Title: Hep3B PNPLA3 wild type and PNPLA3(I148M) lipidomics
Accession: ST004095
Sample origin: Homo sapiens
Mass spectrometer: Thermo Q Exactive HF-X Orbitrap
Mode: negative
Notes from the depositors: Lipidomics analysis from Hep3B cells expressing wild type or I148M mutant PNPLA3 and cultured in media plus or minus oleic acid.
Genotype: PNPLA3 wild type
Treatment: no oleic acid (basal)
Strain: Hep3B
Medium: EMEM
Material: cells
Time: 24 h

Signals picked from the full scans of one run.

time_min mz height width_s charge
21.52 960.8963 1.1e5 4 1
21.52 604.8715 8.0e4 29 -
21.52 582.8802 6.5e4 28 -
21.52 582.5310 5.1e4 24 -
21.52 526.8549 4.1e4 28 -
21.54 622.9205 4.0e4 7 -
21.55 469.9129 5.2e4 19 -
21.57 410.9515 7.4e4 22 -
21.57 594.8432 3.9e4 22 -
21.58 656.8851 2.2e5 24 1
21.58 249.0364 1.0e5 9 -
21.58 250.1087 9.4e4 11 -
21.58 667.6244 7.6e4 26 -
21.58 386.9395 6.8e4 18 -
21.58 248.9358 6.2e4 15 -
21.58 273.9805 5.3e4 28 -
21.58 364.8788 4.4e4 17 -
21.59 536.8839 2.1e5 27 -
21.59 646.8566 5.3e4 25 -
21.59 640.9113 4.7e4 17 -
21.61 248.8847 1.1e5 5 -
21.61 280.8984 4.0e4 16 -
21.61 724.6891 4.0e4 20 -
21.62 436.9494 1.1e5 82 -
21.62 513.4516 9.0e4 29 -
21.62 566.9018 3.9e4 22 -
21.64 274.9766 2.0e5 25 -
21.64 376.9036 5.7e4 15 -
21.64 367.9606 5.3e4 28 -
21.64 723.6857 4.4e4 23 -
21.65 504.9364 3.5e5 23 -
21.65 555.4987 2.8e5 56 -
21.65 249.0333 1.7e5 8 -
21.65 442.8939 1.3e5 28 -
21.65 392.9561 6.0e4 19 -
21.65 528.9308 4.5e4 14 -
21.65 230.9859 3.7e4 58 -
21.67 248.8906 1.6e5 5 -
21.67 374.9064 1.6e5 18 -
21.67 430.0691 8.2e4 56 -
